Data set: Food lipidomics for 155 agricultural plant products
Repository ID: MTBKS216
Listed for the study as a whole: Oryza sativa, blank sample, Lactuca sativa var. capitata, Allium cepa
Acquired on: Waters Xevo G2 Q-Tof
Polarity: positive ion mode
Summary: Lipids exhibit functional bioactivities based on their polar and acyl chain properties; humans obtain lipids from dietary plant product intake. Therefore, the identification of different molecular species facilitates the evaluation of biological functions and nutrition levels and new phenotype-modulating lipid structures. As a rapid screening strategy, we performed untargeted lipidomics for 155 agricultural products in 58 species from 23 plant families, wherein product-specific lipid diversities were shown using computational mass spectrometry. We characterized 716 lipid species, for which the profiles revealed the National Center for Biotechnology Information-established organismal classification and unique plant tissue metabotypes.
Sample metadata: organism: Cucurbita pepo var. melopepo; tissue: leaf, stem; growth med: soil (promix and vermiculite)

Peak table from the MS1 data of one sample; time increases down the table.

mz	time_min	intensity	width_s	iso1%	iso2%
167.033	9.63	5.0e2	3	-	-
392.288	9.63	4.8e2	5	-	-
169.089	9.63	3.4e2	2	-	-
691.490	9.63	3.4e2	3	-	-
671.670	9.64	1.5e3	5	-	-
536.437	9.64	8.3e2	12	-	-
537.444	9.64	6.3e2	4	-	-
689.500	9.64	4.4e2	2	-	-
595.472	9.64	3.9e2	3	-	-
149.928	9.64	3.8e2	3	-	-
898.836	9.64	3.3e2	5	-	-
171.150	9.65	4.1e2	5	-	-
881.818	9.65	3.6e2	2	64	-
536.445	9.65	8.3e2	3	-	-
690.712	9.66	8.2e2	3	-	-
188.959	9.66	8.1e2	8	-	-
1062.930	9.66	7.7e2	4	41	-
747.594	9.66	6.9e2	8	-	-
207.159	9.66	3.7e2	8	-	-
892.543	9.66	3.0e2	9	-	-
710.475	9.66	7.3e2	6	-	-
893.539	9.67	8.9e2	6	75	-
748.615	9.67	5.4e2	8	-	-
781.556	9.67	3.4e2	5	-	-
710.464	9.68	6.0e2	5	-	-
1110.736	9.68	4.2e2	4	-	-
880.828	9.69	1.5e3	6	45	-
688.492	9.69	1.3e3	7	68	-
1111.737	9.69	7.0e2	8	-	-
858.809	9.69	6.1e2	8	-	-
756.538	9.69	5.7e2	4	-	-
1026.829	9.69	3.4e2	5	-	-
778.542	9.69	3.4e2	4	-	-
747.622	9.70	7.2e2	5	-	-
1000.688	9.70	7.0e2	4	-	-
1112.760	9.70	5.6e2	5	-	-
169.132	9.70	3.9e2	6	-	-
998.682	9.71	6.4e2	5	-	-
766.731	9.71	3.7e2	7	-	-
768.758	9.71	3.4e2	4	-	-
729.968	9.72	3.6e2	3	-	-
999.700	9.73	9.1e2	7	-	-
950.840	9.73	6.9e2	5	-	-
894.547	9.73	5.5e2	5	-	-
907.840	9.73	4.0e2	7	-	-
749.607	9.73	3.6e2	2	-	-
998.716	9.73	3.3e2	5	-	-
949.848	9.74	1.2e3	5	67	24
1046.881	9.74	8.2e2	3	46	-
713.503	9.74	4.7e2	4	-	-
893.550	9.74	5.7e2	5	-	-
714.501	9.74	5.4e2	6	-	-
689.490	9.74	5.2e2	4	-	-
756.565	9.74	3.6e2	2	-	-
1048.913	9.74	3.3e2	3	-	-
1109.739	9.75	5.7e2	5	-	-
676.699	9.75	5.2e2	4	-	-
911.830	9.75	4.9e2	2	-	-
950.880	9.75	4.4e2	3	-	-
118.087	9.75	3.6e2	2	-	-
949.874	9.76	4.1e2	3	-	-
690.487	9.77	5.3e2	3	-	-
537.428	9.77	5.2e2	2	-	-
279.159	9.77	4.8e2	2	-	-
982.878	9.77	3.4e2	4	-	-
871.577	9.77	1.1e3	3	-	-
729.485	9.77	3.8e2	2	-	-
169.135	9.77	3.1e2	8	-	-
872.565	9.78	8.3e2	2	-	-
712.493	9.78	5.6e2	3	-	-
1063.903	9.78	4.4e2	1	-	-
1109.749	9.78	3.7e2	2	-	-
757.551	9.78	3.7e2	1	-	-
893.519	9.78	7.9e2	2	-	-
1025.812	9.78	3.7e2	2	-	-
887.554	9.79	3.4e2	1	-	-
573.471	9.79	4.8e2	2	-	-
758.577	9.79	4.8e2	4	-	-
906.868	9.79	4.2e2	1	-	-
1048.893	9.79	5.5e2	2	-	-
693.445	9.79	4.4e2	6	-	-
536.433	9.80	9.3e2	2	-	-
710.466	9.80	5.8e2	3	-	-
397.379	9.80	7.0e2	3	-	-
779.549	9.80	3.5e2	5	-	-
149.022	9.81	7.7e2	4	-	-
756.551	9.81	6.6e2	5	-	-
688.491	9.81	1.4e3	5	-	-
640.691	9.81	4.3e2	3	-	-
745.012	9.81	4.3e2	1	-	-
671.463	9.81	3.8e2	3	34	-
893.556	9.82	4.9e2	1	-	-
907.510	9.82	4.5e2	2	-	-
398.385	9.82	3.5e2	3	-	-
621.652	9.82	1.3e3	4	59	-
536.450	9.82	4.0e2	3	-	-
397.386	9.83	7.7e2	3	-	-
129.104	9.83	5.4e2	6	-	-
695.462	9.83	5.3e2	4	-	-
806.804	9.83	5.1e2	4	-	-
847.799	9.83	5.0e2	1	-	-
392.291	9.83	4.4e2	3	-	-
279.158	9.83	4.1e2	4	-	-
906.841	9.84	5.2e2	2	-	-
338.336	9.84	4.0e2	5	-	-
693.465	9.84	4.9e2	2	-	-
696.458	9.84	4.0e2	2	-	-
207.161	9.84	3.3e2	2	-	-
171.150	9.84	3.2e2	3	-	-
910.838	9.85	1.1e3	4	-	-
710.481	9.85	8.7e2	4	-	-
894.516	9.85	4.7e2	3	-	-
756.555	9.86	8.2e2	5	-	-
664.694	9.86	1.1e3	3	-	-
847.809	9.86	9.9e2	3	-	-
911.838	9.86	7.9e2	6	-	-
171.155	9.86	3.4e2	2	-	-
188.959	9.86	1.2e3	11	-	-
933.865	9.87	7.1e2	3	-	-
671.460	9.87	5.6e2	2	-	-
167.035	9.87	4.6e2	8	-	-
392.286	9.87	3.6e2	2	-	-
690.505	9.87	5.9e2	1	-	-
716.517	9.87	3.8e2	2	-	-
894.828	9.88	3.6e2	4	-	-
638.682	9.88	1.5e3	1	-	-
691.521	9.88	3.2e2	4	-	-
871.579	9.89	1.1e3	9	67	30
894.859	9.89	5.7e2	2	-	-
717.443	9.89	4.0e2	2	-	-
1050.959	9.89	4.0e2	3	-	-
912.845	9.89	3.4e2	2	-	-
664.680	9.89	1.4e3	2	-	-
933.878	9.89	6.5e2	2	-	-
778.525	9.89	5.8e2	2	-	-
757.552	9.89	4.6e2	4	-	-
279.170	9.89	3.1e2	3	-	-
893.555	9.89	6.5e2	3	-	-
910.857	9.89	5.9e2	3	-	-
756.723	9.90	1.2e3	2	-	-
846.778	9.90	6.1e2	3	-	-
714.508	9.90	4.6e2	6	-	-
932.862	9.90	9.0e2	5	-	-
900.857	9.90	7.3e2	2	-	-
712.480	9.90	6.1e2	3	-	-
711.474	9.90	5.5e2	1	-	-
714.470	9.90	5.4e2	2	-	-
866.850	9.90	4.0e2	2	-	-
392.294	9.90	3.4e2	2	-	-
664.695	9.91	4.9e2	3	-	-
939.866	9.91	3.6e2	2	-	-
933.891	9.91	3.5e2	2	-	-
920.869	9.91	3.4e2	3	-	-
756.545	9.91	9.4e2	1	-	-
710.463	9.91	5.5e2	2	-	-
688.492	9.92	1.5e3	12	32	-
859.807	9.92	1.4e3	3	32	-
537.441	9.92	6.6e2	2	-	-
1020.890	9.92	4.4e2	3	73	-
940.855	9.92	4.2e2	2	-	-
713.488	9.92	5.9e2	1	-	-
171.148	9.92	4.6e2	2	-	-
947.670	9.92	4.0e2	3	-	-
758.566	9.92	4.0e2	4	-	-
692.505	9.92	3.3e2	3	-	-
702.712	9.93	1.1e3	2	-	-
898.805	9.93	8.1e2	2	-	-
900.838	9.93	5.8e2	5	-	-
859.780	9.93	8.8e2	2	-	-
690.501	9.93	5.8e2	3	-	-
691.496	9.93	5.0e2	1	-	-
860.802	9.93	4.6e2	1	-	-
895.839	9.93	4.2e2	4	-	-
921.868	9.93	3.2e2	6	-	-
744.495	9.93	3.2e2	1	-	-
338.341	9.94	4.7e2	4	-	-
907.528	9.95	3.4e2	2	-	-
885.826	9.95	4.3e2	3	-	-
167.033	9.95	4.2e2	3	-	-
766.758	9.95	3.0e2	1	-	-
190.959	9.96	8.4e2	9	-	-
712.488	9.96	9.2e2	5	-	-
711.478	9.96	6.0e2	1	-	-
932.874	9.96	5.1e2	2	-	-
170.128	9.96	1.1e3	2	-	-
893.535	9.96	8.7e2	6	-	-
712.498	9.97	6.5e2	3	-	-
716.523	9.98	4.7e2	2	-	-
427.383	9.98	3.3e2	4	-	-
689.489	9.99	5.3e2	2	-	-
717.454	9.99	4.1e2	2	-	-
171.145	9.99	3.8e2	4	-	-
718.447	9.99	3.0e2	2	-	-
713.989	9.99	4.7e2	2	118	-
694.440	9.99	4.1e2	3	32	-
427.377	9.99	3.9e2	7	-	-
546.507	9.99	3.8e2	5	-	-
167.040	10.00	6.3e2	2	-	-
757.558	10.00	6.1e2	1	74	-
690.511	10.01	8.2e2	3	-	-
871.574	10.01	1.2e3	6	-	-
545.508	10.01	1.2e3	3	-	-
671.465	10.01	6.5e2	3	-	-
689.494	10.02	6.1e2	7	-	-
887.839	10.02	3.6e2	2	-	-
780.556	10.02	3.1e2	2	-	-
149.932	10.02	1.4e3	9	-	-
892.544	10.02	4.0e2	2	-	-
893.544	10.03	6.0e2	4	-	-
714.484	10.03	3.8e2	2	-	-
846.808	10.03	3.5e2	3	-	-
190.960	10.03	6.9e2	4	-	-
710.488	10.03	4.7e2	2	32	-
958.891	10.04	7.3e2	4	42	-
1428.962	10.04	3.8e2	2	-	-
959.876	10.04	3.7e2	5	-	-
118.090	10.04	3.2e2	2	-	-
1060.991	10.04	6.0e2	2	-	-
409.380	10.04	4.9e2	3	-	-
129.099	10.04	3.4e2	2	-	-
129.108	10.04	3.1e2	3	-	-
392.285	10.05	6.1e2	2	-	-
920.876	10.05	3.2e2	2	-	-
573.498	10.05	3.1e2	4	-	-
912.852	10.05	6.6e2	3	-	-
207.164	10.05	5.8e2	2	-	-
167.034	10.05	4.8e2	3	-	-
689.509	10.05	4.2e2	3	-	-
779.550	10.05	3.1e2	2	-	-
169.088	10.05	5.0e2	1	-	-
912.827	10.05	4.9e2	3	-	-
920.858	10.05	4.5e2	6	77	-
1061.014	10.06	8.8e2	2	-	-
999.716	10.06	8.7e2	2	-	-
873.567	10.06	5.2e2	2	-	-
1148.880	10.06	7.9e2	2	77	-
536.439	10.07	8.8e2	6	-	-
190.958	10.07	8.2e2	3	-	-
169.134	10.07	5.4e2	2	-	-
926.852	10.07	3.7e2	3	-	-
908.850	10.07	3.0e2	2	-	-
1147.866	10.07	6.8e2	2	-	-
894.547	10.07	5.8e2	2	-	-
951.873	10.07	4.4e2	3	-	-
913.868	10.07	3.8e2	3	-	-
893.565	10.07	3.6e2	3	-	-
692.521	10.07	3.5e2	2	-	-
118.085	10.07	3.5e2	2	-	-
712.493	10.08	6.1e2	1	-	-
690.492	10.08	6.0e2	3	-	-
907.526	10.08	3.3e2	2	-	-
199.163	10.08	5.5e2	2	-	-
690.519	10.08	5.1e2	2	-	-
1517.276	10.08	5.0e2	2	-	-
710.484	10.08	4.6e2	4	53	-
756.554	10.09	7.1e2	12	-	-
892.525	10.09	5.6e2	2	-	-
922.849	10.09	3.2e2	2	-	-
911.844	10.09	1.4e3	6	-	-
884.839	10.09	7.3e2	1	-	-
885.854	10.09	3.6e2	2	-	-
872.571	10.09	1.1e3	3	-	-
1059.977	10.10	9.5e2	3	-	-
714.499	10.10	7.2e2	2	-	-
652.690	10.10	3.3e2	2	-	-
950.889	10.10	4.7e2	1	-	-
171.150	10.11	6.5e2	4	-	-
190.958	10.11	8.6e2	4	-	-
241.204	10.11	4.5e2	1	-	-
536.412	10.11	3.8e2	2	-	-
573.492	10.11	3.4e2	2	-	-
688.488	10.12	1.3e3	4	-	-
689.508	10.12	4.5e2	6	-	-
279.164	10.12	3.3e2	2	-	-
885.840	10.12	1.1e3	4	-	-
710.474	10.12	8.2e2	2	-	-
713.488	10.12	3.5e2	5	-	-
695.459	10.12	3.9e2	6	-	-
912.882	10.12	3.4e2	2	-	-
910.869	10.13	4.9e2	2	-	-
695.468	10.13	3.7e2	4	-	-
926.881	10.13	3.1e2	2	-	-
691.503	10.13	7.0e2	2	-	-
536.442	10.13	6.4e2	8	-	-
690.506	10.13	6.3e2	7	-	-
190.954	10.13	4.9e2	2	-	-
1060.025	10.13	4.3e2	3	-	-
886.824	10.14	7.3e2	2	34	-
1048.899	10.15	1.3e3	5	-	-
848.815	10.15	5.1e2	1	-	-
689.491	10.15	4.4e2	7	-	-
129.103	10.15	4.4e2	6	-	-
911.865	10.15	4.4e2	4	76	-
873.594	10.15	3.6e2	2	-	-
872.576	10.15	6.3e2	4	-	-
894.530	10.16	3.4e2	6	-	-
758.560	10.16	3.4e2	4	-	-
170.129	10.16	1.4e3	15	-	-
979.890	10.16	9.4e2	7	-	-
1019.948	10.16	5.3e2	3	-	-
981.827	10.17	5.4e2	4	68	-
908.889	10.17	5.3e2	6	-	-
1066.772	10.18	9.0e2	4	107	-
908.865	10.18	8.9e2	5	73	-
1020.937	10.18	5.5e2	4	-	-
1068.759	10.19	1.1e3	4	-	-
991.914	10.19	3.5e2	4	-	-
711.467	10.19	3.1e2	3	-	-
575.497	10.20	3.9e2	3	-	-
1004.915	10.20	3.8e2	4	60	-
1050.900	10.20	3.8e2	6	-	-
887.841	10.21	1.2e3	4	-	-
1065.756	10.21	1.2e3	6	-	-
1068.743	10.21	7.2e2	2	-	-
118.086	10.21	4.8e2	4	-	-
886.839	10.22	1.3e3	6	-	-
887.856	10.22	8.6e2	4	-	-
699.671	10.22	4.4e2	2	-	-
850.830	10.22	3.3e2	7	-	-
1048.914	10.23	1.3e3	2	94	-
1066.722	10.23	7.3e2	4	-	-
935.885	10.23	5.1e2	3	-	-
982.814	10.23	3.4e2	2	-	-
1019.911	10.23	8.0e2	8	23	-
170.132	10.23	7.9e2	6	-	-
409.386	10.23	6.8e2	9	-	-
167.031	10.23	6.1e2	3	-	-
912.855	10.23	6.1e2	5	-	-
573.485	10.23	6.0e2	2	-	-
718.722	10.23	4.6e2	3	-	-
691.514	10.23	3.5e2	5	-	-
910.871	10.23	3.2e2	3	-	-
1069.760	10.23	3.1e2	6	-	-
712.493	10.24	6.5e2	6	-	-
714.510	10.24	4.4e2	3	-	-
279.151	10.24	3.5e2	2	-	-
1010.904	10.24	3.3e2	3	-	-
981.826	10.24	6.1e2	2	-	-
1068.801	10.24	5.6e2	2	-	-
693.460	10.25	4.2e2	1	-	-
934.880	10.25	4.7e2	3	-	-
671.455	10.25	3.2e2	5	-	-
1017.903	10.26	1.0e3	3	-	-
913.861	10.26	3.0e2	5	-	-
893.540	10.26	6.6e2	9	-	-
689.499	10.27	5.4e2	2	-	-
894.555	10.27	5.3e2	2	-	-
167.036	10.27	5.0e2	2	-	-
794.791	10.27	4.4e2	1	-	-
171.148	10.27	4.0e2	5	-	-
1067.774	10.27	3.4e2	1	-	-
537.451	10.27	3.1e2	2	-	-
409.397	10.27	5.0e2	2	-	-
923.874	10.28	4.0e2	2	-	-
978.862	10.29	7.0e2	1	29	-
1048.930	10.29	3.6e2	2	-	-
850.840	10.29	3.5e2	4	50	-
872.579	10.29	7.1e2	6	-	-
241.202	10.29	3.4e2	2	-	-
871.554	10.29	7.5e2	2	-	-
935.898	10.29	4.6e2	3	39	-
780.546	10.30	4.0e2	1	-	-
190.959	10.30	9.2e2	4	-	-
392.288	10.30	4.7e2	16	-	-
756.544	10.30	3.6e2	3	-	-
149.026	10.31	1.1e3	3	-	-
710.479	10.31	8.3e2	3	-	-
241.198	10.31	4.2e2	2	-	-
873.578	10.31	3.3e2	2	-	-
893.547	10.32	5.5e2	2	-	-
895.524	10.32	4.2e2	1	-	-
410.377	10.32	3.8e2	2	-	-
757.553	10.32	3.6e2	3	-	-
850.822	10.32	3.6e2	5	-	-
695.454	10.32	3.4e2	3	-	-
167.035	10.34	7.6e2	2	-	-
716.520	10.34	3.4e2	3	-	-
573.493	10.34	3.3e2	1	-	-
710.465	10.34	4.6e2	2	-	-
169.136	10.34	4.1e2	2	-	-
671.458	10.34	3.9e2	4	-	-
170.132	10.34	1.1e3	2	-	-
934.871	10.34	6.3e2	4	40	-
714.492	10.34	3.9e2	1	-	-
693.455	10.34	3.9e2	5	-	-
409.382	10.35	1.2e3	9	-	-
894.529	10.35	6.7e2	1	43	-
781.547	10.35	3.2e2	2	-	-
871.575	10.35	1.4e3	7	-	-
690.509	10.35	6.1e2	6	-	-
712.490	10.35	5.2e2	4	-	-
756.545	10.35	5.1e2	3	-	-
139.124	10.35	4.2e2	2	-	-
1078.984	10.35	3.2e2	3	-	-
693.442	10.36	7.2e2	4	-	-
936.851	10.36	5.5e2	2	-	-
689.485	10.36	5.2e2	2	-	-
922.892	10.36	4.0e2	1	-	-
338.341	10.36	3.9e2	8	-	-
1518.288	10.36	3.8e2	1	-	-
